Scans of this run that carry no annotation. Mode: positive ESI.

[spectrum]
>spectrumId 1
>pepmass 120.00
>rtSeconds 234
MZ         Abund
55.0545    1.000
100.0790   0.740
91.0594    0.673
79.0590    0.657
58.0290    0.573
65.0387    0.534
67.0543    0.457
95.0534    0.405
69.0699    0.374
81.0772    0.364
53.0389    0.357
105.0459   0.312
50.0155    0.230
69.0336    0.221
51.0233    0.190
55.0181    0.183
53.0025    0.175
59.0494    0.169
57.0337    0.167
93.0741    0.131
105.0710   0.130
95.0898    0.124
57.0701    0.123
62.9901    0.120
103.0565   0.114
71.0492    0.103
83.0566    0.093
75.9971    0.089
81.0408    0.087
77.0408    0.081
65.0023    0.075
115.0542   0.074
71.0240    0.070
83.0930    0.069
97.0680    0.062
111.0440   0.061

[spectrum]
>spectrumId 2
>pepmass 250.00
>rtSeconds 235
MZ         Abund
79.0590    1.000
57.0701    0.768
167.0338   0.727
71.0855    0.550
65.0387    0.513
95.0534    0.459
105.0459   0.442
149.0233   0.385
53.0389    0.361
77.0409    0.312
91.0624    0.252
51.0233    0.177
123.0440   0.161
91.0593    0.150
75.0251    0.132
105.0347   0.121
69.0699    0.118
55.0545    0.117
225.0429   0.111
73.0468    0.109
115.0542   0.105
95.0898    0.077
83.0930    0.075
105.0710   0.071
81.0772    0.069
80.0624    0.067
128.0620   0.064
174.9615   0.060
67.0543    0.060
119.0856   0.057
168.0372   0.054
109.1011   0.053
107.0866   0.052
139.0542   0.049
139.0056   0.044
93.0741    0.043

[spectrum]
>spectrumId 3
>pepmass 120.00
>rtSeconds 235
MZ         Abund
55.0545    1.000
100.0790   0.760
79.0589    0.725
91.0593    0.668
58.0289    0.648
65.0387    0.534
67.0543    0.497
95.0533    0.430
81.0772    0.408
53.0388    0.385
105.0458   0.342
69.0699    0.334
50.0154    0.264
69.0335    0.242
51.0232    0.218
57.0337    0.189
55.0181    0.180
59.0493    0.170
53.0025    0.167
95.0897    0.140
105.0710   0.140
62.9900    0.135
93.0740    0.121
83.0566    0.118
57.0701    0.116
103.0565   0.107
81.0407    0.102
71.0491    0.101
115.0541   0.076
75.9971    0.076
77.0408    0.065
117.0698   0.065
83.0930    0.065
71.0240    0.064
65.0023    0.063
111.0439   0.063

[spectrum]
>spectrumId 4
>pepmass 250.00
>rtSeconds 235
MZ         Abund
79.0589    1.000
167.0338   0.798
57.0701    0.768
71.0855    0.552
65.0387    0.458
95.0534    0.444
105.0459   0.395
149.0233   0.380
53.0389    0.372
77.0409    0.258
91.0625    0.256
51.0233    0.182
123.0440   0.173
91.0593    0.130
105.0347   0.130
69.0699    0.118
75.0252    0.117
55.0545    0.115
225.0427   0.113
115.0541   0.107
73.0468    0.099
168.0371   0.074
81.0772    0.070
83.0930    0.069
95.0898    0.068
67.0543    0.067
105.0710   0.066
128.0620   0.066
80.0624    0.063
53.0025    0.050
174.9615   0.050
139.0058   0.044
119.0855   0.042
81.0408    0.042
109.1011   0.041
165.0698   0.041

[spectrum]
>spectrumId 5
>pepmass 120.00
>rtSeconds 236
MZ         Abund
55.0545    1.000
79.0589    0.846
100.0790   0.820
91.0593    0.727
58.0289    0.627
65.0387    0.554
67.0543    0.545
81.0772    0.450
95.0533    0.428
53.0389    0.396
69.0699    0.377
105.0458   0.339
50.0154    0.311
51.0232    0.260
69.0335    0.235
57.0337    0.207
55.0181    0.196
53.0025    0.181
59.0493    0.174
57.0701    0.156
105.0710   0.151
95.0897    0.149
62.9900    0.134
71.0491    0.128
93.0740    0.127
103.0565   0.114
83.0566    0.112
81.0408    0.095
77.0409    0.086
75.9971    0.085
83.0929    0.083
71.0239    0.082
65.0023    0.075
61.0286    0.071
115.0541   0.067
117.0699   0.067

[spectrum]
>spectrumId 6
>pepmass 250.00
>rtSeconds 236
MZ         Abund
79.0589    1.000
167.0338   0.767
57.0701    0.756
71.0855    0.544
65.0387    0.474
95.0534    0.471
105.0459   0.435
149.0232   0.396
53.0389    0.374
91.0624    0.261
77.0408    0.245
123.0439   0.173
51.0232    0.166
91.0593    0.136
75.0252    0.131
105.0347   0.123
225.0427   0.120
69.0699    0.110
55.0545    0.108
115.0542   0.103
73.0468    0.098
83.0929    0.080
95.0898    0.077
81.0772    0.076
80.0624    0.071
128.0619   0.066
168.0372   0.062
105.0710   0.060
67.0543    0.057
53.0025    0.053
109.1012   0.053
174.9613   0.048
119.0854   0.046
97.1044    0.044
107.0866   0.044
81.0408    0.043

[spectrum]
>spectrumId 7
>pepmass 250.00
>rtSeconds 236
MZ         Abund
104.9934   1.000
164.9204   0.781
180.8942   0.596
196.8682   0.596
94.9338    0.228
212.8421   0.220
149.9718   0.213
113.0344   0.196
142.9385   0.194
174.8863   0.188
78.9604    0.185
120.9661   0.170
244.0925   0.170
79.0589    0.163
62.9818    0.159
69.9924    0.158
158.9123   0.138
181.0286   0.130
200.0663   0.122
65.0387    0.116
95.0534    0.115
71.9402    0.103
167.0338   0.101
198.8657   0.101
182.0559   0.100
91.0594    0.097
57.0701    0.096
70.0287    0.094
53.0389    0.094
136.9401   0.089
128.9534   0.075
105.0459   0.072
65.9256    0.068
79.0017    0.065
149.0233   0.064
131.9612   0.064

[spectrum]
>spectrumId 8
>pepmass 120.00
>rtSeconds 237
MZ         Abund
63.9287    1.000
60.0446    0.893
58.0654    0.868
65.9256    0.557
100.0790   0.554
59.0732    0.502
67.9244    0.401
55.0545    0.383
118.0862   0.364
58.0290    0.331
106.9484   0.311
90.9211    0.291
67.0543    0.276
91.9289    0.263
91.0594    0.262
79.0590    0.240
79.9521    0.234
97.9611    0.215
81.0772    0.206
53.0389    0.179
96.0487    0.170
56.0498    0.170
69.0336    0.166
95.0534    0.166
50.0154    0.164
51.0232    0.162
65.0387    0.148
98.9875    0.141
81.9516    0.133
55.0181    0.131
62.9292    0.125
105.0459   0.123
57.0337    0.111
53.0025    0.109
69.0699    0.109
56.9651    0.103

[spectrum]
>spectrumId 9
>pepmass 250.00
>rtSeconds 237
MZ         Abund
104.9935   1.000
164.9205   0.881
180.8943   0.718
196.8683   0.711
113.0345   0.347
94.9339    0.309
212.8422   0.276
244.0927   0.272
69.9924    0.250
78.9604    0.242
62.9819    0.205
174.8864   0.198
120.9662   0.188
79.0590    0.188
200.0663   0.187
142.9386   0.180
70.0288    0.176
65.0387    0.171
158.9124   0.167
91.0594    0.165
182.0560   0.141
163.0181   0.129
95.0534    0.123
198.8659   0.122
53.0389    0.118
136.9402   0.115
115.0542   0.113
93.0741    0.101
57.0701    0.100
105.0459   0.094
60.9867    0.090
167.0339   0.083
128.9535   0.082
149.0233   0.082
77.0408    0.076
214.8399   0.074

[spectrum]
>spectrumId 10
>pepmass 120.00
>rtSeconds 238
MZ         Abund
60.0446    1.000
58.0654    0.757
63.9287    0.609
100.0790   0.582
59.0732    0.427
55.0545    0.375
58.0290    0.348
65.9256    0.344
118.0862   0.299
90.9211    0.274
91.0594    0.250
106.9485   0.241
91.9289    0.240
79.0590    0.231
67.0543    0.227
67.9244    0.219
81.0772    0.185
65.0387    0.171
53.0389    0.169
96.0486    0.166
79.9521    0.166
95.0534    0.163
69.0336    0.152
97.9612    0.145
75.9971    0.140
57.0337    0.137
55.0181    0.116
50.0155    0.113
105.0459   0.112
51.0233    0.112
56.0497    0.107
62.9292    0.102
62.9819    0.095
81.9515    0.093
88.9428    0.091
69.0700    0.090

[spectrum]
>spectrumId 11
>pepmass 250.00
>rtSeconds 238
MZ         Abund
104.9935   1.000
164.9205   0.893
196.8683   0.771
180.8944   0.704
113.0345   0.359
94.9339    0.322
212.8422   0.313
69.9924    0.297
244.0928   0.282
78.9604    0.272
174.8865   0.224
200.0665   0.222
70.0288    0.221
62.9819    0.207
120.9662   0.188
91.0594    0.187
142.9385   0.181
65.0387    0.176
79.0590    0.152
182.0560   0.143
158.9125   0.138
95.0535    0.134
115.0542   0.132
198.8658   0.118
136.9401   0.112
53.0389    0.105
93.0741    0.103
163.0182   0.100
77.0409    0.100
95.0898    0.099
51.0233    0.094
67.0543    0.091
62.9292    0.090
128.9534   0.090
57.0701    0.087
105.0460   0.086

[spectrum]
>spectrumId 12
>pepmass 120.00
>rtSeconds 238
MZ         Abund
60.0446    1.000
100.0790   0.629
58.0653    0.570
63.9287    0.424
59.0732    0.371
58.0290    0.323
55.0545    0.283
118.0862   0.278
65.9256    0.252
106.9484   0.240
67.0543    0.225
91.0593    0.222
90.9211    0.211
79.0590    0.200
91.9289    0.175
67.9244    0.161
96.0487    0.160
75.9971    0.157
65.0387    0.155
81.0771    0.154
53.0389    0.147
51.0233    0.136
57.0337    0.130
69.0335    0.121
50.0154    0.114
55.0181    0.108
95.0534    0.104
97.9612    0.102
79.9521    0.100
70.0651    0.095
68.0495    0.090
71.0492    0.089
69.0699    0.087
105.0459   0.085
62.9292    0.085
80.0542    0.084

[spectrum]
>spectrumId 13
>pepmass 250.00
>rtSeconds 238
MZ         Abund
104.9934   1.000
164.9204   0.809
196.8682   0.761
180.8943   0.755
113.0344   0.407
94.9338    0.380
244.0926   0.347
212.8421   0.330
69.9924    0.327
174.8864   0.255
78.9604    0.252
70.0287    0.250
91.0593    0.220
120.9661   0.211
200.0664   0.210
62.9819    0.191
142.9385   0.191
79.0590    0.188
65.0387    0.175
182.0558   0.167
158.9122   0.149
95.0534    0.143
115.0541   0.141
198.8656   0.137
136.9401   0.135
57.0701    0.113
163.0180   0.109
93.0741    0.109
128.9533   0.104
53.0389    0.103
149.0233   0.103
95.0898    0.099
62.9292    0.098
81.0772    0.096
105.0459   0.096
65.9256    0.096

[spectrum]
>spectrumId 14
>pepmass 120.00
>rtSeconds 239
MZ         Abund
60.0446    1.000
100.0790   0.620
58.0653    0.486
63.9287    0.314
59.0731    0.313
58.0289    0.304
55.0545    0.263
118.0862   0.251
106.9484   0.226
67.0543    0.211
65.9256    0.187
90.9211    0.173
75.9971    0.173
79.0589    0.170
91.0593    0.167
91.9289    0.167
67.9244    0.155
81.0772    0.149
69.0335    0.146
65.0387    0.130
96.0486    0.124
95.0533    0.123
53.0389    0.121
50.0154    0.116
57.0337    0.102
56.0497    0.091
55.0181    0.090
51.0233    0.087
97.9611    0.080
69.0699    0.080
71.0491    0.079
105.0459   0.075
79.9521    0.074
68.0495    0.073
88.9426    0.073
70.0651    0.062

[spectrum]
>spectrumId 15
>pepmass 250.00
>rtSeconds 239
MZ         Abund
104.9935   1.000
196.8682   0.868
164.9204   0.850
180.8943   0.800
113.0344   0.472
94.9338    0.439
244.0926   0.438
69.9924    0.403
212.8421   0.400
70.0288    0.300
174.8864   0.295
200.0663   0.278
78.9604    0.275
91.0594    0.259
65.0387    0.244
120.9662   0.224
62.9819    0.218
182.0559   0.207
142.9385   0.198
115.0542   0.177
93.0740    0.161
136.9401   0.160
158.9124   0.160
79.0589    0.159
95.0534    0.156
198.8659   0.155
53.0389    0.139
62.9292    0.130
95.0897    0.128
163.0180   0.125
67.0543    0.123
128.0619   0.117
149.0233   0.116
65.9256    0.116
214.8400   0.110
77.0409    0.109

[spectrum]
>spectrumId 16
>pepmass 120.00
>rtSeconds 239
MZ         Abund
60.0446    1.000
100.0790   0.592
58.0653    0.538
59.0732    0.330
55.0545    0.306
58.0290    0.292
63.9287    0.279
106.9484   0.242
118.0862   0.228
75.9971    0.200
91.0594    0.190
67.0543    0.186
79.0590    0.184
91.9290    0.169
90.9211    0.160
81.0772    0.154
65.9256    0.150
96.0487    0.149
69.0335    0.141
65.0387    0.136
57.0337    0.119
53.0389    0.114
51.0233    0.105
56.0497    0.099
50.0155    0.097
55.0181    0.096
67.9244    0.090
95.0534    0.089
69.0699    0.082
94.0694    0.079
93.0741    0.074
68.0495    0.074
105.0458   0.070
71.0491    0.069
62.9292    0.067
88.9427    0.064

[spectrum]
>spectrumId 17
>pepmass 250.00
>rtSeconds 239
MZ         Abund
104.9935   1.000
196.8682   0.972
164.9204   0.872
180.8943   0.804
113.0344   0.481
94.9338    0.474
212.8421   0.433
69.9924    0.417
244.0926   0.412
70.0287    0.336
78.9604    0.312
200.0664   0.294
174.8863   0.283
91.0593    0.277
120.9661   0.242
65.0387    0.236
62.9819    0.219
182.0559   0.211
79.0590    0.206
115.0541   0.205
142.9385   0.187
95.0534    0.183
158.9124   0.178
198.8658   0.162
53.0389    0.160
93.0741    0.159
136.9401   0.158
163.0180   0.154
95.0897    0.147
81.0772    0.140
55.0545    0.140
162.0340   0.135
62.9292    0.132
67.0543    0.129
77.0408    0.128
57.0701    0.127

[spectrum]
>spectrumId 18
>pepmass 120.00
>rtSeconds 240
MZ         Abund
60.0446    1.000
100.0790   0.513
58.0653    0.417
58.0289    0.279
55.0545    0.245
59.0731    0.232
63.9287    0.193
106.9484   0.171
118.0862   0.171
90.9210    0.170
67.0543    0.166
79.0590    0.151
75.9971    0.144
91.9289    0.138
65.9256    0.128
91.0594    0.127
69.0335    0.124
81.0772    0.124
53.0389    0.110
96.0486    0.100
65.0387    0.098
95.0534    0.088
51.0232    0.087
50.0154    0.082
57.0337    0.079
67.9244    0.073
55.0181    0.070
56.0497    0.065
77.9966    0.061
71.0492    0.060
69.0699    0.057
58.0528    0.055
105.0459   0.053
93.0741    0.053
80.0543    0.052
88.9427    0.050

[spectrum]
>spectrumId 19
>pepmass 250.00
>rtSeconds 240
MZ         Abund
196.8682   1.000
104.9935   0.952
180.8943   0.838
164.9204   0.783
113.0344   0.544
94.9338    0.528
212.8422   0.486
244.0926   0.466
69.9924    0.435
70.0288    0.362
78.9604    0.346
200.0664   0.331
91.0593    0.324
174.8864   0.309
182.0560   0.273
65.0387    0.254
120.9662   0.253
62.9819    0.216
142.9384   0.208
136.9401   0.203
62.9292    0.202
158.9124   0.198
79.0590    0.195
95.0534    0.194
115.0542   0.188
53.0389    0.186
163.0181   0.169
198.8659   0.168
65.9256    0.164
95.0897    0.163
93.0741    0.159
149.0233   0.159
81.0772    0.157
67.0543    0.150
162.0340   0.150
55.0545    0.142

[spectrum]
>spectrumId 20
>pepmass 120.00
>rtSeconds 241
MZ         Abund
60.0446    1.000
100.0790   0.512
58.0653    0.472
58.0290    0.301
59.0732    0.284
55.0545    0.247
106.9484   0.245
118.0862   0.240
67.0543    0.209
63.9287    0.208
90.9210    0.189
75.9971    0.165
91.0593    0.161
79.0590    0.147
81.0772    0.142
91.9289    0.140
69.0335    0.134
65.9255    0.133
96.0486    0.115
65.0387    0.108
53.0389    0.104
51.0233    0.093
56.0497    0.090
67.9243    0.089
57.0337    0.086
55.0181    0.085
50.0154    0.076
95.0533    0.075
88.9426    0.075
80.0542    0.072
69.0699    0.072
84.0874    0.068
71.0491    0.067
70.0651    0.064
68.0495    0.064
82.0725    0.063

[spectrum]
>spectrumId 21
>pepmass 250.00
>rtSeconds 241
MZ         Abund
196.8682   1.000
180.8942   0.798
104.9934   0.702
164.9203   0.694
94.9338    0.617
113.0344   0.600
212.8421   0.580
244.0925   0.457
69.9924    0.439
91.0593    0.351
70.0287    0.331
78.9604    0.322
174.8864   0.302
200.0664   0.290
65.0387    0.283
79.0589    0.260
182.0559   0.239
115.0541   0.223
95.0534    0.217
136.9400   0.206
120.9661   0.205
163.0180   0.194
158.9123   0.191
53.0389    0.191
142.9386   0.186
149.0232   0.183
93.0741    0.179
65.9256    0.178
95.0898    0.175
55.0545    0.172
81.0771    0.166
67.0543    0.164
198.8658   0.163
62.9819    0.161
128.0619   0.150
57.0701    0.150

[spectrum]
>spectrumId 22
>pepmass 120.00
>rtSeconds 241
MZ         Abund
60.0446    1.000
100.0790   0.501
58.0653    0.495
59.0732    0.294
58.0290    0.270
55.0545    0.235
106.9484   0.225
118.0862   0.220
91.9289    0.184
63.9287    0.182
90.9211    0.176
79.0590    0.164
67.0543    0.158
91.0593    0.143
75.9971    0.135
96.0487    0.121
69.0336    0.118
65.0387    0.117
81.0771    0.109
65.9256    0.098
95.0534    0.091
57.0337    0.084
53.0389    0.081
88.9427    0.076
55.0181    0.076
69.0699    0.075
56.0498    0.075
50.0154    0.074
70.0652    0.071
51.0233    0.071
67.9244    0.062
71.0491    0.060
80.0542    0.056
84.0874    0.056
82.0725    0.053
53.0025    0.049

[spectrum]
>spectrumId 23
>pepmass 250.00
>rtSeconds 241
MZ         Abund
196.8682   1.000
104.9935   0.675
180.8943   0.656
94.9338    0.591
212.8421   0.585
164.9204   0.580
113.0344   0.543
244.0926   0.479
69.9924    0.462
91.0593    0.358
70.0288    0.345
174.8864   0.345
65.0387    0.321
200.0664   0.307
78.9604    0.279
79.0590    0.257
115.0541   0.248
65.9256    0.233
182.0559   0.224
163.0180   0.218
53.0389    0.217
95.0534    0.214
136.9401   0.211
149.0233   0.205
95.0898    0.203
93.0741    0.193
79.0018    0.192
81.0772    0.187
180.0445   0.185
60.9867    0.183
162.0341   0.182
105.0459   0.178
55.0545    0.176
120.9662   0.176
57.0701    0.171
158.9124   0.169

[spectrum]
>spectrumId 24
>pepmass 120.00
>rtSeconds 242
MZ         Abund
60.0446    1.000
58.0653    0.466
100.0790   0.449
59.0732    0.299
106.9484   0.261
118.0862   0.238
90.9211    0.234
91.9289    0.219
58.0290    0.214
55.0545    0.181
63.9287    0.164
67.0543    0.138
79.0590    0.129
91.0593    0.129
75.9971    0.104
69.0335    0.102
96.0487    0.100
65.9256    0.095
81.0772    0.095
65.0387    0.088
88.9427    0.087
51.0233    0.071
56.0497    0.071
57.0337    0.070
53.0389    0.066
50.0155    0.066
95.0533    0.065
55.0181    0.058
84.0874    0.057
69.0700    0.055
62.9292    0.053
71.0491    0.053
67.9243    0.050
80.0542    0.048
82.0726    0.048
70.0651    0.047

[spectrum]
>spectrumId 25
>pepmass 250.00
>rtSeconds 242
MZ         Abund
196.8682   1.000
94.9338    0.697
113.0345   0.685
212.8421   0.635
180.8942   0.622
69.9924    0.552
244.0926   0.537
104.9934   0.488
164.9204   0.457
91.0593    0.450
70.0288    0.371
174.8863   0.370
200.0664   0.345
115.0541   0.312
65.0387    0.311
79.0589    0.280
182.0559   0.257
95.0534    0.255
78.9604    0.243
180.0445   0.239
136.9401   0.239
93.0741    0.237
62.9292    0.234
163.0180   0.232
65.9256    0.231
149.0233   0.229
95.0897    0.227
53.0389    0.215
81.0772    0.212
67.0543    0.196
55.0545    0.193
162.0340   0.193
158.9124   0.184
79.0018    0.184
60.9867    0.181
198.8658   0.180

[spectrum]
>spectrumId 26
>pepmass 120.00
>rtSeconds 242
MZ         Abund
60.0446    1.000
58.0653    0.549
100.0790   0.408
59.0731    0.323
106.9484   0.297
90.9211    0.243
118.0861   0.238
91.9289    0.231
58.0289    0.215
55.0545    0.206
63.9287    0.162
67.0543    0.131
91.0593    0.120
96.0487    0.113
75.9971    0.110
79.0589    0.104
69.0335    0.103
88.9426    0.090
65.9256    0.089
81.0772    0.088
56.0497    0.084
65.0387    0.079
53.0389    0.071
57.0337    0.064
69.0699    0.061
55.0181    0.058
84.0874    0.058
67.9243    0.056
95.0534    0.056
50.0154    0.056
51.0233    0.053
94.0693    0.052
62.9292    0.052
83.0565    0.050
90.9574    0.050
72.0443    0.049

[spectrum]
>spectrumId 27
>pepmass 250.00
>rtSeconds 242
MZ         Abund
196.8682   1.000
113.0344   0.806
212.8421   0.759
94.9338    0.726
69.9924    0.610
244.0925   0.597
180.8942   0.531
91.0593    0.522
70.0287    0.429
174.8863   0.420
65.0386    0.401
104.9934   0.385
200.0664   0.382
79.0589    0.376
164.9204   0.366
95.0534    0.345
115.0541   0.330
182.0559   0.318
180.0446   0.301
53.0389    0.281
162.0340   0.280
95.0898    0.274
65.9256    0.273
79.0017    0.267
93.0741    0.266
149.0232   0.262
67.0543    0.250
81.0772    0.240
62.9292    0.235
163.0180   0.234
136.9401   0.233
141.9653   0.231
105.0458   0.222
60.9866    0.221
78.9603    0.219
55.0545    0.215

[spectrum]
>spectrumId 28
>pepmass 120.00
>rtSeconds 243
MZ         Abund
60.0446    1.000
58.0653    0.600
59.0732    0.400
100.0790   0.391
106.9484   0.375
118.0861   0.294
90.9210    0.237
91.9289    0.227
58.0289    0.217
55.0545    0.196
63.9287    0.159
67.0543    0.135
91.0593    0.129
79.0589    0.115
96.0486    0.109
81.0772    0.102
75.9971    0.100
88.9426    0.098
69.0335    0.096
84.0874    0.089
65.0387    0.088
65.9256    0.085
53.0389    0.083
90.9574    0.073
56.0498    0.073
67.9243    0.063
94.0693    0.061
95.0534    0.060
57.0337    0.060
112.0994   0.060
55.0181    0.060
71.0491    0.056
50.0154    0.056
70.0652    0.051
105.0459   0.051
68.0495    0.051

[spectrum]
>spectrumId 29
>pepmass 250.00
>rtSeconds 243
MZ         Abund
196.8682   1.000
113.0344   0.835
212.8420   0.824
94.9338    0.773
69.9923    0.736
244.0925   0.643
91.0593    0.535
70.0287    0.526
65.0387    0.501
180.8942   0.499
174.8863   0.499
180.0446   0.428
200.0664   0.420
79.0589    0.388
95.0534    0.382
115.0541   0.373
119.0188   0.362
181.0286   0.353
95.0897    0.346
81.0772    0.342
182.0559   0.337
149.0232   0.335
65.9256    0.329
53.0389    0.317
93.0740    0.302
79.0017    0.298
62.9292    0.296
104.9935   0.295
162.0340   0.294
163.0178   0.287
105.0458   0.277
67.0543    0.272
55.0545    0.272
141.9653   0.271
60.9866    0.258
164.9204   0.251

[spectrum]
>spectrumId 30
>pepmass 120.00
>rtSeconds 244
MZ         Abund
60.0446    1.000
58.0653    0.678
59.0731    0.425
106.9484   0.373
100.0790   0.348
118.0861   0.315
90.9211    0.307
91.9289    0.256
58.0289    0.188
55.0545    0.156
63.9287    0.127
96.0486    0.123
67.0543    0.118
88.9427    0.105
84.0874    0.104
91.0593    0.101
79.0589    0.097
81.0771    0.083
65.9256    0.077
90.9574    0.076
65.0387    0.076
75.9971    0.076
56.0497    0.076
69.0335    0.076
94.0693    0.065
112.0994   0.065
53.0389    0.063
62.9292    0.058
67.9243    0.057
57.0337    0.057
95.0533    0.057
50.0154    0.057
55.0181    0.055
80.0542    0.051
101.0106   0.050
68.0495    0.049

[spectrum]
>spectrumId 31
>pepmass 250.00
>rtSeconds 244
MZ         Abund
113.0345   1.000
196.8683   0.786
69.9924    0.778
91.0593    0.747
244.0926   0.744
212.8422   0.698
119.0189   0.633
70.0288    0.619
94.9338    0.601
65.0387    0.595
180.0446   0.586
200.0664   0.524
79.0590    0.485
174.8864   0.475
95.0534    0.470
115.0542   0.467
181.0287   0.458
93.0741    0.416
182.0559   0.413
65.9256    0.406
79.0018    0.400
95.0898    0.383
149.0233   0.380
62.9292    0.372
81.0772    0.362
53.0389    0.360
59.0606    0.360
180.8943   0.357
137.0294   0.355
162.0341   0.337
141.9654   0.335
60.9867    0.324
163.0180   0.324
160.0454   0.317
67.0543    0.313
55.0545    0.312

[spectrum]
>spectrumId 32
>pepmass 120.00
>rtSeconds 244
MZ         Abund
60.0445    1.000
58.0653    0.591
100.0790   0.367
59.0731    0.357
106.9484   0.356
90.9210    0.353
91.9289    0.292
118.0861   0.277
58.0289    0.182
55.0545    0.170
63.9287    0.143
88.9426    0.121
96.0486    0.117
67.0543    0.114
84.0873    0.100
79.0589    0.098
91.0593    0.098
65.9256    0.085
56.0497    0.077
81.0772    0.075
69.0335    0.075
65.0387    0.073
75.9971    0.073
53.0389    0.069
112.0993   0.064
101.0106   0.063
90.9574    0.061
94.0693    0.061
95.0534    0.058
70.0651    0.055
68.0495    0.054
80.0543    0.050
57.0337    0.049
72.0443    0.049
67.9243    0.049
55.0181    0.048

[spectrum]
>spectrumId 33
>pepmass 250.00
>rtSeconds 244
MZ         Abund
119.0189   1.000
113.0344   0.871
244.0925   0.675
91.0593    0.671
69.9924    0.625
196.8682   0.544
65.0387    0.512
137.0294   0.510
70.0288    0.496
200.0664   0.487
59.0606    0.478
212.8421   0.451
79.0589    0.449
180.0447   0.449
181.0286   0.414
160.0454   0.413
65.9256    0.404
79.0018    0.400
95.0534    0.393
93.0741    0.372
174.8863   0.370
115.0541   0.370
94.9338    0.358
182.0559   0.325
53.0389    0.322
95.0897    0.303
149.0233   0.293
163.0181   0.292
162.0339   0.289
60.9866    0.286
105.0459   0.286
141.9653   0.285
81.0772    0.284
97.0108    0.267
62.9292    0.260
67.0543    0.260

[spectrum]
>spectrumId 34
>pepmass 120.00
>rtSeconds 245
MZ         Abund
60.0445    1.000
58.0653    0.675
106.9484   0.445
59.0731    0.405
90.9210    0.333
118.0861   0.301
100.0790   0.294
91.9289    0.275
58.0289    0.168
63.9287    0.150
55.0545    0.148
96.0486    0.142
88.9426    0.136
84.0874    0.128
79.0589    0.100
67.0543    0.098
91.0593    0.096
101.0106   0.087
65.9256    0.085
112.0993   0.082
69.0335    0.081
90.9575    0.080
65.0387    0.078
56.0497    0.078
94.0693    0.067
81.0772    0.066
59.0606    0.062
53.0389    0.059
75.9971    0.059
82.0725    0.058
60.0809    0.058
96.0850    0.056
57.0337    0.053
70.0651    0.052
62.9292    0.052
67.9244    0.051

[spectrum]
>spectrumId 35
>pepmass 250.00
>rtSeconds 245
MZ         Abund
119.0189   1.000
113.0344   0.581
137.0294   0.550
91.0593    0.534
59.0606    0.522
69.9924    0.504
160.0453   0.495
244.0925   0.467
65.0387    0.451
180.0448   0.432
70.0287    0.399
79.0589    0.350
65.9256    0.340
200.0663   0.335
181.0286   0.325
115.0542   0.307
93.0741    0.306
79.0018    0.303
95.0534    0.299
53.0389    0.289
95.0898    0.250
196.8682   0.250
81.0772    0.249
149.0232   0.248
182.0559   0.248
142.0349   0.240
97.0108    0.234
163.0180   0.233
178.0560   0.229
67.9244    0.228
56.9650    0.228
141.9653   0.224
136.0453   0.224
67.0543    0.222
174.8864   0.216
179.0402   0.212

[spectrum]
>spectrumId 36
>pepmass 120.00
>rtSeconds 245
MZ         Abund
60.0446    1.000
58.0653    0.542
106.9484   0.333
100.0790   0.326
59.0731    0.321
90.9210    0.295
91.9289    0.253
118.0861   0.231
63.9287    0.162
58.0289    0.161
84.0874    0.152
55.0545    0.144
96.0486    0.137
101.0106   0.126
88.9427    0.102
91.0593    0.101
67.0543    0.100
65.9256    0.089
79.0589    0.088
69.0335    0.080
56.0497    0.080
81.0772    0.075
90.9574    0.073
65.0387    0.073
112.0993   0.065
53.0389    0.062
60.0810    0.061
75.9971    0.061
62.9292    0.061
56.9650    0.059
67.9243    0.059
70.0651    0.057
98.9787    0.056
55.0181    0.054
57.0337    0.054
68.0495    0.051

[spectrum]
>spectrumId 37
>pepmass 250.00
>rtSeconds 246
MZ         Abund
119.0189   1.000
137.0294   0.651
160.0453   0.562
59.0606    0.555
113.0344   0.437
91.0593    0.400
69.9924    0.360
56.9650    0.354
65.0387    0.332
180.0449   0.332
244.0925   0.329
98.9786    0.291
93.0741    0.264
65.9256    0.264
70.0288    0.260
178.0560   0.259
136.0454   0.258
79.0590    0.251
142.0349   0.244
116.9857   0.243
79.0018    0.240
200.0664   0.234
95.0534    0.233
53.0389    0.232
115.0541   0.226
181.0287   0.222
67.9244    0.200
141.9653   0.196
118.0348   0.196
149.0233   0.194
179.0402   0.194
97.0109    0.193
95.0898    0.190
101.0106   0.186
81.0772    0.174
162.0340   0.172

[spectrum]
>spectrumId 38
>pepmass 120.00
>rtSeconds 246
MZ         Abund
60.0445    1.000
58.0653    0.401
90.9210    0.313
100.0790   0.298
106.9484   0.278
91.9289    0.242
59.0731    0.220
118.0861   0.168
58.0289    0.163
63.9287    0.147
101.0106   0.143
96.0486    0.136
84.0874    0.136
55.0545    0.130
88.9427    0.099
91.0593    0.099
98.9786    0.095
79.0590    0.091
67.0543    0.089
65.9256    0.082
69.0335    0.079
56.9650    0.075
56.0497    0.068
65.0386    0.068
81.0771    0.062
75.9971    0.061
67.9243    0.061
53.0388    0.060
95.0533    0.055
60.0810    0.053
70.0651    0.053
90.9574    0.052
55.0181    0.052
113.1072   0.051
57.0337    0.050
62.9292    0.050

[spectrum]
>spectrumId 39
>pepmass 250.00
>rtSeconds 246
MZ         Abund
119.0189   1.000
137.0294   0.596
160.0453   0.514
59.0606    0.451
56.9650    0.395
98.9786    0.313
116.9857   0.298
113.0344   0.294
91.0593    0.276
142.0349   0.267
244.0925   0.245
178.0560   0.244
180.0449   0.241
69.9924    0.237
65.0387    0.225
136.0454   0.222
179.0401   0.214
70.0287    0.200
93.0740    0.198
65.9256    0.191
181.0287   0.189
79.0590    0.188
79.0017    0.184
118.0348   0.171
115.0541   0.167
200.0663   0.167
95.0534    0.166
101.0106   0.164
134.9962   0.162
53.0389    0.155
95.0898    0.136
141.9653   0.133
67.9243    0.131
149.0233   0.131
120.0194   0.130
121.0164   0.129

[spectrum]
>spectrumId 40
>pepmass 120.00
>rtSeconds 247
MZ         Abund
60.0445    1.000
58.0653    0.486
106.9484   0.318
90.9210    0.314
91.9289    0.272
100.0790   0.264
59.0731    0.249
101.0106   0.176
118.0861   0.173
63.9287    0.167
84.0874    0.157
96.0486    0.155
58.0289    0.152
98.9786    0.149
55.0545    0.124
56.9650    0.122
88.9426    0.106
65.9256    0.100
91.0593    0.081
79.0589    0.079
116.9858   0.074
62.9292    0.072
67.0543    0.068
56.0497    0.068
90.9574    0.065
69.0335    0.065
67.9243    0.061
53.0389    0.061
75.9971    0.058
65.0386    0.058
60.0809    0.054
81.0771    0.053
68.0495    0.048
59.0606    0.048
57.0337    0.045
82.0725    0.045

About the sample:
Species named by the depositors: Air samples (PM2.5)
Acquired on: Q Exactive HF-X
Preparation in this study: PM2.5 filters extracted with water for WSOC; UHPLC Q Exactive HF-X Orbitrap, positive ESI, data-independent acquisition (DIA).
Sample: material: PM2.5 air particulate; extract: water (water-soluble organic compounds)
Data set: MCOH LC-Orbitrap HRMS ESI+ WSOC Dataset
Repository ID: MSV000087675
